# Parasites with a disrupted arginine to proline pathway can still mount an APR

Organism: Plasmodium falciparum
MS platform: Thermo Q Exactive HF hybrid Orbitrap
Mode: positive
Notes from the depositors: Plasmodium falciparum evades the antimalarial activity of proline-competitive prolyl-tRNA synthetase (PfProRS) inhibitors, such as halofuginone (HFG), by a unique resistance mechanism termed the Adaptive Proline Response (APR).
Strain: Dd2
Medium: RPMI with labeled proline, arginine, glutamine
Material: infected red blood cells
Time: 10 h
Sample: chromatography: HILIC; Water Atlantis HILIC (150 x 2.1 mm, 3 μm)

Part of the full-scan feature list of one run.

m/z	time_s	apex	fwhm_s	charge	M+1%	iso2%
232.190	397	2.2e6	3	1	13	-
165.113	397	1.3e6	4	-	-	-
250.216	398	1.5e6	4	1	18	-
74.096	398	1.2e6	4	1	5	-
101.071	398	1.1e6	8	1	5	-
195.036	398	3.5e6	9	-	-	-
187.225	398	1.5e6	5	-	-	-
155.154	398	6.1e5	2	1	12	-
198.185	398	3.9e6	2	-	-	-
136.112	398	5.6e5	4	1	12	-
195.087	399	5.2e5	5	-	-	-
198.185	400	3.7e6	2	1	15	-
100.075	400	2.4e6	2	-	-	-
308.221	400	2.0e6	4	1	19	-
766.572	400	1.7e6	3	1	43	-
114.066	400	1.2e6	3	1	4	-
337.256	400	9.7e5	5	1	10	-
794.603	400	6.2e5	6	1	49	-
184.073	400	5.6e5	2	-	-	-
158.027	400	1.3e6	2	-	-	-
141.000	400	5.4e5	17	-	-	-
234.185	401	1.5e6	4	1	16	-
796.583	401	9.3e5	3	1	48	-
184.073	401	7.6e5	1	-	-	-
140.143	401	6.5e5	2	1	14	-
205.097	401	5.6e5	1	-	-	-
427.388	401	4.2e5	3	1	25	-
796.619	401	4.2e5	3	1	44	13
220.169	401	9.5e5	3	-	-	-
194.154	401	4.8e5	16	1	16	-
102.128	402	9.9e5	9	-	-	-
101.071	402	9.1e5	3	-	-	-
140.143	402	7.7e5	3	1	12	-
86.950	402	7.0e5	5	-	-	-
220.169	402	1.1e6	1	-	-	-
87.398	402	7.7e5	2	-	-	-
794.567	402	6.0e5	4	1	48	-
768.588	403	1.3e6	3	1	44	-
205.097	403	1.0e6	3	1	11	-
86.951	403	7.2e5	2	-	-	-
188.070	403	7.1e5	3	1	12	-
744.589	403	2.2e6	3	1	46	9
798.598	403	4.3e5	3	1	48	-
158.027	403	1.2e6	2	-	-	-
87.399	403	7.3e5	2	-	-	-
74.096	403	6.6e5	3	-	-	-
428.372	404	2.8e6	3	1	27	4
87.622	404	2.0e6	2	-	-	-
742.573	404	1.2e6	3	1	44	-
87.174	404	7.5e5	2	-	-	-
197.151	404	5.1e5	3	-	-	-
768.552	404	4.3e5	4	-	-	-
87.398	404	1.7e6	2	-	-	-
220.169	404	1.4e6	4	-	-	-
87.734	404	9.3e5	3	-	-	-
87.510	404	8.2e5	3	-	-	-
87.735	404	5.7e5	3	-	-	-
196.648	404	4.4e5	4	-	-	-
158.027	404	1.2e6	4	-	-	-
102.127	404	8.2e5	3	-	-	-
87.622	404	1.6e6	3	-	-	-
87.623	404	9.3e5	3	-	-	-
87.174	404	7.6e5	2	-	-	-
87.511	404	5.4e5	3	-	-	-
87.175	404	4.9e5	3	-	-	-
730.572	405	9.6e5	3	1	48	-
84.508	405	3.2e6	1	-	-	-
124.087	405	1.9e6	3	-	-	-
280.190	405	5.9e5	6	1	21	-
84.620	405	1.6e6	1	-	-	-
87.399	405	1.3e6	4	-	-	-
770.566	405	8.9e5	5	-	-	-
87.399	405	8.6e5	1	-	-	-
761.622	405	6.2e5	4	-	-	-
196.133	405	4.0e5	5	-	-	-
198.185	406	2.3e6	3	-	-	-
184.073	406	3.1e6	8	-	-	-
84.620	407	2.7e6	4	-	-	-
771.570	407	4.4e5	5	-	-	-
84.619	407	3.2e6	2	-	-	-
190.144	407	2.1e6	4	-	-	-
84.284	407	2.0e6	3	-	-	-
190.146	407	1.5e6	4	2	14	-
84.285	407	1.4e6	4	-	-	-
190.394	407	8.8e5	4	-	-	-
84.731	407	7.9e5	4	-	-	-
761.544	407	7.5e5	4	-	-	-
84.731	407	7.1e5	4	-	-	-
564.358	407	6.6e5	4	1	28	-
190.397	407	6.3e5	4	-	-	-
189.640	407	5.4e5	4	-	-	-
189.643	407	4.1e5	3	-	-	-
186.221	408	3.7e6	3	-	-	-
764.605	408	6.9e5	4	1	24	-
744.552	408	2.7e6	3	1	48	-
754.535	408	1.2e6	5	-	-	-
82.950	408	4.8e5	4	-	-	-
124.087	409	2.3e6	2	-	-	-
750.590	409	4.3e5	3	-	-	-
101.071	410	7.0e5	2	-	-	-
748.583	410	3.3e6	3	1	48	-
81.393	410	1.3e6	3	-	-	-
81.729	410	8.9e5	3	-	-	-
81.394	410	8.6e5	3	-	-	-
81.729	410	6.1e5	3	-	-	-
81.505	410	5.5e5	3	-	-	-
755.538	410	5.1e5	5	-	-	-
742.536	410	5.0e5	5	1	50	-
380.315	410	4.8e5	19	-	-	-
81.505	410	4.0e5	3	-	-	-
718.536	410	2.4e6	3	1	40	-
81.617	410	2.1e6	3	-	-	-
264.195	410	1.9e6	4	1	20	-
728.520	410	1.4e6	3	1	43	-
84.508	410	1.3e6	2	-	-	-
81.618	410	1.3e6	3	-	-	-
791.600	410	7.3e5	3	1	46	-
774.563	410	5.6e5	4	1	46	-
183.640	410	5.0e5	3	2	11	-
183.643	410	4.0e5	3	2	14	-
793.615	410	1.3e6	3	1	46	11
74.096	410	6.1e5	1	-	-	-
196.169	411	2.0e6	2	-	-	-
236.200	411	1.1e6	4	1	14	-
100.075	411	1.9e6	3	-	-	-
264.195	412	2.1e6	4	-	-	-
765.584	412	6.6e5	3	1	37	-
258.169	412	6.0e5	6	-	-	-
78.503	412	4.1e5	3	-	-	-
306.205	412	1.9e6	14	1	20	-
206.154	412	7.9e5	6	-	-	-
174.136	412	4.4e5	1	-	-	-
124.087	413	3.1e6	4	-	-	-
250.179	413	1.6e6	1	-	-	-
100.075	413	2.4e6	3	-	-	-
196.169	413	2.3e6	1	-	-	-
128.131	413	7.6e5	1	-	-	-
371.326	413	6.3e5	3	1	23	-
143.118	413	5.9e5	3	-	-	-
322.237	413	3.2e6	9	1	21	2
124.087	413	3.2e6	1	-	-	-
74.096	413	9.0e5	5	-	-	-
128.131	414	1.9e6	1	1	15	-
692.520	414	6.3e5	4	-	-	-
143.118	414	6.6e5	4	1	8	-
251.183	414	1.9e6	1	-	-	-
100.075	414	2.3e6	1	-	-	-
101.071	414	1.2e6	5	-	-	-
127.125	414	9.3e5	1	-	-	-
195.087	414	4.3e5	5	-	-	-
198.185	415	3.3e6	3	-	-	-
175.140	415	2.5e6	1	-	-	-
196.169	415	2.3e6	2	-	-	-
218.175	415	1.7e6	5	1	12	-
166.086	415	1.7e6	1	1	10	-
120.081	415	4.8e5	4	1	9	-
678.505	415	9.9e5	4	1	40	9
776.577	415	4.9e5	6	-	-	-
166.086	416	1.7e6	3	1	10	-
173.130	416	3.6e6	4	1	8	5
127.125	416	1.4e6	3	1	12	2
294.205	417	1.8e6	4	1	19	-
288.252	417	4.7e5	8	-	-	-
196.169	417	2.5e6	3	-	-	-
218.100	417	5.4e5	4	-	-	-
141.000	417	5.2e5	1	-	-	-
158.027	417	1.4e6	7	-	-	-
216.085	417	9.6e5	25	-	-	-
252.186	418	5.9e5	5	1	5	-
130.097	418	4.1e5	1	-	-	-
139.131	419	9.7e5	3	-	-	-
350.268	419	9.5e5	17	-	-	-
146.165	419	6.0e5	4	-	-	-
231.170	419	5.0e5	4	-	-	-
130.097	419	4.6e5	3	-	-	-
218.175	419	4.2e5	3	-	-	-
608.384	419	5.2e5	4	1	27	-
198.185	420	3.6e6	5	-	-	-
100.075	420	2.5e6	6	-	-	-
182.081	420	5.8e5	1	-	-	-
124.087	420	2.3e6	4	-	-	-
152.107	420	1.8e6	1	-	-	-
141.000	420	5.0e5	4	-	-	-
101.071	421	1.5e6	7	-	-	-
102.128	421	6.0e5	6	-	-	-
158.154	421	4.8e5	3	1	12	-
253.127	421	4.5e5	5	-	-	-
195.087	421	4.5e5	3	1	12	-
91.054	421	9.6e5	1	-	-	-
182.081	422	1.0e6	3	1	10	-
195.087	422	5.0e5	2	-	-	-
158.027	422	1.2e6	3	-	-	-
365.276	422	8.3e5	4	1	21	-
275.109	422	5.1e5	5	1	12	-
198.185	422	3.4e6	2	-	-	-
124.087	422	2.8e6	6	-	-	-
343.294	422	1.4e6	4	1	20	-
364.247	422	4.5e5	10	1	25	-
199.188	423	4.5e5	3	-	-	-
231.116	423	5.0e5	34	-	-	-
